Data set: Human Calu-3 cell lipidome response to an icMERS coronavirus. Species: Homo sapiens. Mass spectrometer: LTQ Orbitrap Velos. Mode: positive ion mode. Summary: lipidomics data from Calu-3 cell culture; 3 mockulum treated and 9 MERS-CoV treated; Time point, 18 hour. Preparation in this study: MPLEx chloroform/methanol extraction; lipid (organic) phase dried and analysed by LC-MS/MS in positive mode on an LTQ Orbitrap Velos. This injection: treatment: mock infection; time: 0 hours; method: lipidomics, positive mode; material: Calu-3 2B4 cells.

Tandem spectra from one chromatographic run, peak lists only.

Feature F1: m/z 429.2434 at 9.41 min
mz;norm. int.
92.9337;3
93.9164;2
98.9838;35
100.0767;2
149.0448;6
208.9530;32
216.0509;2
223.1524;4
318.9195;4
341.0175;22
359.0284;18
412.2170;100
413.1547;3

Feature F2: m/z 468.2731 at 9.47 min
mz;norm. int.
138.9892;13
219.0330;13
234.2800;9
293.1914;11
296.2587;19
322.2434;8
328.8656;8
337.0813;24
347.2162;10
365.2511;19
369.3635;7
379.2953;12
383.2258;14
408.4630;30
410.4109;29
411.2868;9
433.3499;8
449.3835;9
450.3330;67
451.3778;100
453.3534;13
460.1767;11

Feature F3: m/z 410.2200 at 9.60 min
mz;norm. int.
124.1000;8
129.0733;8
245.2749;6
249.2543;7
256.2145;7
308.2417;7
309.0623;11
310.1396;8
325.2960;15
327.2788;13
331.3279;15
332.3783;6
351.3461;22
353.1284;9
357.3778;44
358.0762;11
365.2255;11
368.1644;8
374.6983;12
375.4092;42
392.3147;100
393.2979;52

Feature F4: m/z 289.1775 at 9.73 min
mz;norm. int.
88.0542;11
106.0170;19
107.0688;12
149.0094;21
161.0962;8
167.0658;12
171.0938;12
177.1577;8
203.1424;8
205.0040;13
227.1786;9
228.2521;9
229.2357;18
233.0679;25
241.2986;9
243.0749;27
245.1158;16
248.0076;8
253.1534;7
261.1447;55
271.2180;100
272.2419;13

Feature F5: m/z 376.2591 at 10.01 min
mz;norm. int.
99.1142;6
209.1512;13
260.2842;5
291.2101;18
292.3660;27
293.2285;100
294.2619;27
302.2199;50
313.2383;7
316.2520;5
319.3566;5
331.3012;31
342.1197;6
358.3079;94
359.3159;23

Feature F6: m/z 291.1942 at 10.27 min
mz;norm. int.
123.0700;12
137.0691;8
148.9688;11
151.0279;23
169.0902;12
175.0483;9
177.1157;9
190.0257;17
192.0037;6
206.1244;6
207.1971;23
217.0920;9
219.0579;5
221.1120;6
231.2190;9
233.1936;10
235.1513;8
247.1709;7
249.1379;12
255.2556;9
273.1774;100
274.0753;12

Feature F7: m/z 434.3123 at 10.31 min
mz;norm. int.
271.1802;7
321.0257;7
322.2311;13
322.9167;33
323.8680;9
324.8537;7
332.4088;16
345.2019;7
349.1590;22
350.2705;100
373.3842;7
376.3396;20
377.2653;13
378.1630;8
389.3502;10
392.4200;17
398.4095;10
402.3363;30
416.3184;32
417.3169;40
424.3584;7
425.3994;8

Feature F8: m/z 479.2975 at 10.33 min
mz;norm. int.
145.0158;3
277.3223;2
293.2890;2
305.8957;3
321.3804;2
333.3884;3
361.3251;4
365.1856;2
374.3960;2
385.2885;3
392.3504;100
395.2654;2
402.4164;26
405.0770;3
419.1866;5
421.4211;9
434.2783;25
443.4352;3
461.3640;18
462.2750;7
463.3465;2
470.7182;3

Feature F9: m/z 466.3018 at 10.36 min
mz;norm. int.
104.0904;2
114.0925;3
177.0305;3
184.0736;7
199.2344;3
235.1187;18
236.1264;7
263.1102;3
291.1940;100
319.1760;29
320.1836;9
337.1868;65
375.2509;50
376.4132;3
421.2465;7
455.8858;3

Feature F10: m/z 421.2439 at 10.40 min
mz;norm. int.
235.1252;1
319.2288;100
320.2520;2
337.2517;18
375.3276;6
376.3330;95
403.3566;3
404.3218;2

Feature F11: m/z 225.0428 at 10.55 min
mz;norm. int.
97.0779;3
104.9681;12
109.0711;8
111.1022;2
121.0999;5
123.0094;19
125.1143;2
133.0284;6
137.1530;19
141.0357;3
151.1086;21
161.1599;3
163.1292;4
167.0749;3
179.2062;17
189.1883;19
197.1719;5
198.9855;3
207.1444;100
208.1165;3
209.0322;17
211.1648;5

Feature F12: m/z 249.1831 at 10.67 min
mz;norm. int.
71.0614;3
109.1010;3
123.0692;9
129.1336;3
133.1574;3
135.1600;10
141.1504;3
149.1712;6
151.1937;3
161.0815;10
163.1662;4
165.1263;5
175.0355;9
176.2109;2
177.2119;5
179.1528;4
189.1415;10
193.1540;28
203.1649;8
207.1605;12
213.2689;3
231.1543;100

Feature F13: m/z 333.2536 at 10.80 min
mz;norm. int.
83.0182;4
127.1618;5
149.0328;7
185.1746;5
189.1845;4
193.2125;4
195.0803;5
211.2302;11
219.0347;13
221.0644;10
233.2438;6
241.1519;5
250.0830;17
269.2272;6
272.3404;12
273.2042;15
277.1798;7
286.1906;9
287.2973;22
315.2814;100
316.2820;12
324.8439;9

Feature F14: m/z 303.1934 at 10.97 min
mz;norm. int.
123.0133;7
127.1559;4
135.1030;5
139.0268;4
144.9688;4
149.1281;11
181.1400;9
203.2419;3
215.2457;8
217.0764;3
218.0901;4
229.1882;5
231.2041;5
233.1915;3
243.2333;8
245.1692;6
247.2040;7
257.2494;16
261.3001;7
267.2456;4
285.1410;100
286.2213;8

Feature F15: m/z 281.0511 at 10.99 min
mz;norm. int.
85.0864;5
108.9873;5
123.0474;14
141.0189;5
168.8003;5
181.1740;6
193.2165;6
197.1027;4
203.1320;5
205.1223;4
207.1266;6
221.2024;9
223.1682;9
225.0814;6
235.2356;11
237.2216;6
239.1580;5
245.2301;27
249.2275;5
263.1695;100
264.1343;8
281.0505;16

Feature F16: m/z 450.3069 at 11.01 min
mz;norm. int.
121.1010;4
290.0792;5
296.2565;9
310.1860;10
313.2162;5
331.1999;7
348.2427;19
349.3447;5
365.0296;16
375.4224;5
376.4351;8
379.1502;12
387.1519;6
390.2383;5
391.4719;8
392.3021;100
407.3137;8
409.3388;5
414.2810;4
424.0136;8
432.3651;37
434.2245;6

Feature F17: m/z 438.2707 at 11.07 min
mz;norm. int.
353.1397;1
392.3730;5
393.2620;27
406.3748;1
420.4668;11
421.2846;100
422.0635;1

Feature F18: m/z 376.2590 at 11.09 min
mz;norm. int.
150.1740;4
157.0424;5
162.1327;4
169.2170;5
209.1603;9
216.1486;6
220.2642;3
228.2445;4
275.2400;20
291.2949;9
292.2589;33
293.2982;48
294.1671;10
302.2989;32
306.2711;22
318.3431;8
319.2023;12
340.3349;4
348.3624;6
358.2744;100
359.2775;22

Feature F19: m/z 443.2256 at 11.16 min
mz;norm. int.
181.0076;13
221.0043;10
227.1204;12
229.1948;11
251.2419;12
283.1336;15
307.1028;24
321.2065;12
339.8062;13
342.3414;14
359.4061;15
371.4107;10
385.0980;19
397.1750;10
398.3723;10
400.1868;24
407.2699;20
409.4625;13
411.2367;18
416.0233;11
425.3691;100
426.2835;42

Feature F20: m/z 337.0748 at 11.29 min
mz;norm. int.
123.1093;12
129.0857;4
137.0363;5
149.0856;8
195.0951;4
215.0938;4
221.2673;6
247.1909;4
253.1118;6
259.3105;5
263.2168;13
277.2796;4
279.1076;6
281.1146;4
291.2353;16
295.2576;6
301.2746;9
305.3558;5
309.2510;9
318.6661;6
319.3265;100
320.3313;6

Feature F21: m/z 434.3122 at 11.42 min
mz;norm. int.
102.0406;43
166.0297;14
208.9586;27
210.9198;20
270.0044;19
292.0917;14
321.0056;19
321.8961;15
322.9847;100
332.3602;17
347.2906;13
349.0670;18
350.1118;22
376.2993;48
377.3107;15
389.1779;19
390.3769;14
391.0372;28
399.3843;16
416.4475;67
417.3303;63
428.2858;15

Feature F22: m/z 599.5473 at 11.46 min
mz;norm. int.
140.0862;4
321.2639;2
348.3127;10
460.4342;58
461.5464;10
486.5367;16
487.4808;100
488.4722;15
515.2098;1
564.6635;2
581.5135;15
582.5318;5
583.4455;1

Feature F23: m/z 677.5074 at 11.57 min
mz;norm. int.
140.1061;3
357.3522;2
362.3488;2
426.3661;6
473.5158;3
474.5284;22
516.5105;3
531.5731;2
538.4680;100
539.5786;4
556.7720;5
557.6655;2
564.6979;5
565.4709;54
572.6330;14
573.6667;3
587.5624;4
614.7051;2
630.7011;16
643.5911;13
645.6439;12
660.7739;3

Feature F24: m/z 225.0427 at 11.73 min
mz;norm. int.
105.0716;71
107.0224;4
109.1183;8
110.1077;4
111.0985;8
113.0690;8
123.1140;11
135.0683;7
137.0914;11
140.9798;4
147.0547;7
148.9628;6
151.0687;15
167.1414;3
179.2063;27
183.1609;4
189.2071;13
193.2160;8
207.1071;100
208.0050;3
209.0651;33
211.0356;17

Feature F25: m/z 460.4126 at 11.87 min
mz;norm. int.
123.1620;2
128.9530;6
140.1434;27
209.1491;2
257.2358;2
269.9549;2
285.2240;2
321.0330;2
321.2755;10
347.2914;5
348.2870;21
384.0038;2
460.4121;100

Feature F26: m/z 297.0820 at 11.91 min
mz;norm. int.
126.9794;4
140.0625;4
151.1278;2
155.1501;3
165.1276;3
169.0323;2
181.1327;4
183.1592;2
193.1278;7
219.0847;13
221.2182;2
223.1905;4
233.1660;6
235.2421;2
237.1884;6
243.2020;2
251.2726;9
255.1162;8
261.2212;9
265.3019;3
279.2910;100
280.9616;84

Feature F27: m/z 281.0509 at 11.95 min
mz;norm. int.
107.0924;3
109.1474;3
123.0543;14
125.1680;5
132.9565;3
137.0807;3
165.2152;3
167.1214;3
195.2018;3
205.1516;7
207.1642;6
211.1547;2
221.1160;7
223.1148;7
225.2823;3
235.2187;4
237.1750;2
245.2509;22
246.1093;3
249.2032;4
263.2124;100
264.3176;4

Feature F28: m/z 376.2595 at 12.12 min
mz;norm. int.
149.1672;6
270.3140;6
274.2839;5
275.2626;6
278.2860;6
279.2633;5
289.1735;9
290.2133;7
292.2886;100
293.1994;97
294.2888;19
302.2265;49
303.1248;10
306.1858;14
316.3023;10
317.1377;11
318.2468;6
330.3435;6
341.2923;8
358.3155;83
359.3380;65
366.8973;7

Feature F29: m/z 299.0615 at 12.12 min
mz;norm. int.
115.8699;3
140.0799;4
149.0596;15
149.0958;11
155.0681;14
177.0909;100
187.1136;3
197.1143;7
199.0729;12
205.9729;3
225.1469;8
239.1609;7
257.0516;3
268.0862;3
281.1896;7

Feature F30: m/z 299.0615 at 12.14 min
mz;norm. int.
81.0493;3
123.1392;3
137.0956;3
141.1621;4
149.0852;4
155.0042;7
169.1108;13
177.1033;36
186.0572;5
197.1269;8
199.1049;19
211.0969;4
215.1446;8
225.0825;10
239.1289;16
241.1366;7
253.2813;6
257.2852;5
263.1737;5
271.2603;10
281.1664;49
282.9688;100

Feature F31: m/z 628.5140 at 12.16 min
mz;norm. int.
140.1204;5
341.2006;1
342.3804;1
377.2799;2
403.3900;1
474.5135;4
488.3777;1
489.4212;23
490.4599;5
515.4697;7
516.4465;100
517.5395;15
525.4816;1
610.4667;2
611.5248;4

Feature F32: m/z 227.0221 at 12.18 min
mz;norm. int.
85.0554;1
95.0358;2
97.0612;6
109.1263;4
123.0713;1
125.1688;4
129.1591;4
139.1065;1
142.1754;4
143.1507;7
151.0476;2
153.1778;1
161.1567;1
169.0591;11
171.0997;2
181.2100;23
191.2218;29
199.0809;4
209.1875;100
211.0594;8

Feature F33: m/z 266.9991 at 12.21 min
mz;norm. int.
95.0522;8
109.0170;7
113.0201;5
123.1107;7
125.0762;5
151.1561;7
154.9995;7
169.1736;9
175.0726;6
179.1212;5
183.1409;6
189.1645;6
191.1906;6
193.1908;6
209.2260;17
211.1263;47
221.1414;5
223.2213;4
225.2552;17
239.2815;5
249.1913;100
250.2682;5

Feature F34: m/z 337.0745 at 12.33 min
mz;norm. int.
91.0853;7
167.1340;5
169.0112;4
183.0848;6
191.2294;5
215.1201;9
221.1094;7
231.1453;10
245.1794;6
249.1393;5
253.2440;6
259.0863;10
261.1703;5
277.1736;14
281.2941;8
283.2914;5
291.2208;16
292.2773;7
294.7493;5
301.3109;18
309.2290;12
319.2156;100

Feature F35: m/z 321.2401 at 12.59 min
mz;norm. int.
97.0298;3
109.1239;9
123.1055;5
133.1475;5
149.1620;9
165.1255;6
191.1242;4
195.1966;6
205.1855;5
209.0533;6
220.1402;3
235.1822;6
237.2075;7
245.1937;6
261.2934;7
263.3034;12
275.0696;4
285.2794;10
287.2940;3
303.2346;100
304.2426;6
305.2281;4

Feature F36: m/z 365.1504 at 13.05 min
mz;norm. int.
95.0856;3
109.1011;6
116.0932;3
118.0984;2
149.0596;4
188.0753;3
263.0064;3
297.8369;3
323.2950;5
324.1654;3
347.2259;2
353.3912;3
365.1506;100

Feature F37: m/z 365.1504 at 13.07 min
mz;norm. int.
83.0766;4
109.1149;5
136.9497;4
141.1658;4
159.1664;4
179.8786;5
195.1033;21
215.2482;5
241.2475;5
243.0604;3
255.3070;3
267.2762;5
291.2076;5
304.1431;3
305.2661;16
307.3291;24
309.1734;9
319.2834;13
320.1826;5
346.0373;5
347.2543;100
348.3222;9

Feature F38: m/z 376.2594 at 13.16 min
mz;norm. int.
196.1040;11
242.1790;12
253.2719;10
255.2412;15
256.3087;14
288.1294;15
291.0145;17
292.2014;21
293.2336;90
294.2208;16
301.3521;8
302.3189;35
305.2684;8
306.6851;9
313.2362;11
316.3888;9
317.1199;8
319.3353;8
332.4089;11
341.3267;23
358.3712;100
359.3510;83

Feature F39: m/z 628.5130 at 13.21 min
mz;norm. int.
140.0854;8
343.2251;2
362.2581;3
377.2885;3
474.4607;8
489.4424;36
490.5727;6
514.6826;2
515.6081;15
516.4758;100
517.5181;16
526.4031;4
527.3833;4
543.3044;3
544.4409;8
555.5254;2
556.5951;2
592.5558;2
610.6543;7
611.5132;16
612.3622;2
613.7014;2

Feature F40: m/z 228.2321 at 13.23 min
mz;norm. int.
100.0611;5
107.0608;2
114.0521;8
115.0069;3
123.0441;4
125.0849;3
128.0704;32
143.9697;3
152.1499;8
154.1641;9
158.0937;3
163.1880;3
164.1171;10
166.8355;7
171.0787;7
182.2042;19
200.2391;16
208.2558;10
210.1768;100
211.1589;55
213.0189;5

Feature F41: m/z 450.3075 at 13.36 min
mz;norm. int.
169.0929;5
261.2621;4
264.2661;7
291.1758;5
321.2599;5
365.1952;11
368.1345;6
373.1351;5
386.9731;7
390.3827;14
391.2516;8
392.3066;100
393.1798;13
394.2123;5
396.3743;6
405.2796;4
414.3813;6
415.4532;6
432.4871;41
433.4675;29
441.2556;6
444.7567;9

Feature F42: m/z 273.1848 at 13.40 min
mz;norm. int.
97.1325;4
149.0449;28
151.1825;7
159.0781;4
169.1464;5
173.0817;8
177.1346;7
189.1100;4
196.1857;4
199.2080;8
201.0711;5
203.1104;16
213.2443;7
215.0572;9
217.0731;29
227.1304;6
229.2191;6
231.2631;9
241.2469;9
255.2263;100
256.1814;6
259.2813;4

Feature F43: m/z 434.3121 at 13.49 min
mz;norm. int.
210.0743;12
277.1729;10
301.2658;15
305.2751;7
321.0076;32
322.9044;70
324.1402;9
324.9144;13
329.0835;13
349.1568;22
374.3185;23
376.3731;60
377.2668;7
386.6841;8
390.2966;21
393.3516;8
398.4647;9
402.3585;6
408.7158;11
416.4317;75
417.3093;100
425.6991;16

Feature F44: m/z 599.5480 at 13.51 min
mz;norm. int.
140.0815;9
188.9491;2
197.1915;2
339.3466;5
348.4027;9
349.3452;4
369.3631;2
405.2564;3
427.3273;2
460.5549;75
471.5284;2
475.4187;2
486.5114;17
487.4858;100
514.4617;2
523.3885;2
539.4225;5
543.3633;3
581.3414;3
582.4474;7
590.8004;4
591.4996;5

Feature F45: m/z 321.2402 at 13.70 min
mz;norm. int.
123.0337;7
175.1339;8
177.0331;7
179.1100;7
193.1180;6
195.0811;6
205.1041;10
207.2099;6
217.2292;7
219.1688;6
221.2596;7
233.0941;14
243.2487;7
247.1555;11
251.0832;7
261.1794;12
262.0828;6
263.1953;22
285.2213;26
287.2848;6
303.2989;100
304.2368;12

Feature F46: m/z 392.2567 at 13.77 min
mz;norm. int.
107.9249;1
263.1486;1
297.1841;1
306.1804;17
307.1842;54
308.1866;100
309.1723;4
364.2508;3
374.2436;10

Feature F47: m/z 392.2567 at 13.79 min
mz;norm. int.
289.1754;3
290.1694;10
306.2061;6
307.1941;20
308.1835;41
309.2182;3
363.1388;1
364.2767;1
374.2691;100

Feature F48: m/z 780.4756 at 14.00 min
mz;norm. int.
255.1208;13
306.0793;21
390.3222;100
392.4791;26
399.3110;12
401.2665;15
518.9658;14
575.8004;29
596.5773;13
603.4422;12
627.6517;21
635.4944;31
683.5735;14
690.2389;12
695.1596;15
697.3218;13
700.2968;22
723.2875;16
726.0050;20
738.2629;14
763.4560;49
764.4662;16

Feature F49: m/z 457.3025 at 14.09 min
mz;norm. int.
146.9486;5
223.1740;4
224.0372;4
233.2613;6
251.1895;4
267.0045;4
295.3676;7
311.1111;13
339.2434;9
355.3374;22
367.3728;5
372.3240;12
373.1292;7
383.2103;6
397.3301;10
399.2819;100
401.3108;13
410.6648;4
412.4328;14
421.0986;8
439.2689;29
440.3343;11

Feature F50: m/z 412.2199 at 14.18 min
mz;norm. int.
257.0897;3
298.0803;2
313.1524;20
328.1628;3
355.1505;100
356.1580;80
369.2153;5
412.2206;74

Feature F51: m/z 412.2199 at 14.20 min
mz;norm. int.
313.2524;7
314.2336;1
355.2023;36
356.1891;100
357.2836;5
369.3089;13
370.3156;2
394.3889;2
395.3546;2

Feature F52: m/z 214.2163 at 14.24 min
mz;norm. int.
68.9891;6
77.0783;6
99.1172;11
113.1380;12
114.1151;35
117.1038;6
157.9419;100
158.9897;26
165.0460;5
167.1236;6
168.1790;2
169.1079;2
170.1634;7
178.8400;3
181.0647;17
182.1014;10
186.0262;30
187.1481;6
196.2430;17
197.2235;28

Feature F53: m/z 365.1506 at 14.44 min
mz;norm. int.
123.0680;11
149.0776;5
201.2430;10
207.0861;6
243.0703;22
261.0856;6
263.2602;6
265.0638;6
271.2520;4
273.3242;15
291.1967;11
305.1570;29
307.2574;21
309.2054;5
320.2049;4
321.2315;7
323.2604;12
329.3368;8
333.2877;6
337.2728;9
347.2760;100
348.2595;11

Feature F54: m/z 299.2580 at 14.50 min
mz;norm. int.
101.1367;7
135.0052;2
145.0276;3
169.0257;2
199.0937;100
211.1073;3
220.1459;2
221.1616;7
225.1086;2
233.2625;2
239.1294;8
242.0308;2
243.1166;11
253.2558;5
255.7390;3
257.2246;4
265.1818;2
271.1978;12
281.1871;32
282.2803;21
291.8224;2
299.2560;3

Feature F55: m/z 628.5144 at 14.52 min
mz;norm. int.
237.0914;1
249.2333;1
341.4109;2
377.4420;2
403.4691;3
474.4760;13
475.5485;1
489.5224;11
490.5320;4
516.5070;100
517.5823;18
540.9915;2
543.5806;5
555.5677;2
571.3817;1
583.3263;1
593.6230;2
610.6426;3
611.5875;7
612.4737;2
613.5519;5
614.8693;1

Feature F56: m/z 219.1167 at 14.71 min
mz;norm. int.
57.0295;3
82.9486;2
91.1041;100
92.0764;3
99.9801;3
131.0800;3
134.9949;3
137.0351;9
141.0539;32
145.0159;3
149.1760;11
159.0860;3
163.1548;11
175.9910;1
177.9799;15
191.0343;1
201.0496;11
201.9918;2
205.1640;1

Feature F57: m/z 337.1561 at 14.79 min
mz;norm. int.
109.0967;10
119.0176;4
123.1254;5
125.0504;5
134.9740;6
137.0758;5
151.0687;5
159.0699;6
165.1364;5
181.0694;4
191.2162;17
207.1223;5
233.2446;5
249.1641;9
279.1982;13
281.2063;9
291.1877;4
293.2243;5
295.2346;8
301.3030;13
309.3249;5
319.2629;100

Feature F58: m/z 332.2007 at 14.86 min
mz;norm. int.
108.0855;12
119.0128;15
122.9898;11
177.0544;17
183.2201;15
191.9677;15
193.2079;32
195.0413;11
212.2309;23
219.1914;16
231.1728;15
247.1550;22
251.0097;16
256.0499;15
269.1968;29
276.0824;16
297.1832;17
300.1569;19
304.3001;12
305.3030;18
314.1295;92
315.1849;100

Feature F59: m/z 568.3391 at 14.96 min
mz;norm. int.
184.0096;92
481.2876;11
482.3680;4
483.3171;2
508.4240;1
510.4741;2
550.4096;100
551.3424;7
552.9507;1

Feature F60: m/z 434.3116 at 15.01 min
mz;norm. int.
98.9838;100
116.9204;13
128.9533;24
138.9675;35
138.9787;21
186.7775;12
210.9509;34
277.3220;12
280.8457;11
417.7463;13

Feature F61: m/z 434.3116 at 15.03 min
mz;norm. int.
265.2378;18
266.9709;16
294.2923;12
304.2559;13
321.0724;47
322.2109;35
323.0924;41
341.8505;10
346.3871;12
349.1880;12
371.3870;22
374.3812;38
375.4647;26
376.3889;43
377.4376;10
390.2164;22
391.0941;13
392.2866;21
398.3644;13
407.3406;15
416.3865;100
417.4290;47

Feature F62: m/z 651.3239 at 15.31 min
mz;norm. int.
196.8755;8
259.1877;6
278.9318;6
305.1191;5
355.1971;5
385.1894;5
435.6706;6
457.0560;6
459.3365;7
511.4576;9
512.3755;12
537.1990;11
553.4698;6
563.1969;14
566.3698;100
589.3509;5
591.4697;10
593.6119;7
606.0717;5
606.9898;7
607.9993;6
633.4749;11

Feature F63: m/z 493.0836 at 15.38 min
mz;norm. int.
102.1271;4
119.0490;100
123.8538;3
131.1253;3
133.0505;3
143.1626;3
148.0600;3
163.0852;3
201.8046;3
214.7600;3
215.8680;3
280.7412;4
314.7583;3
340.0050;15
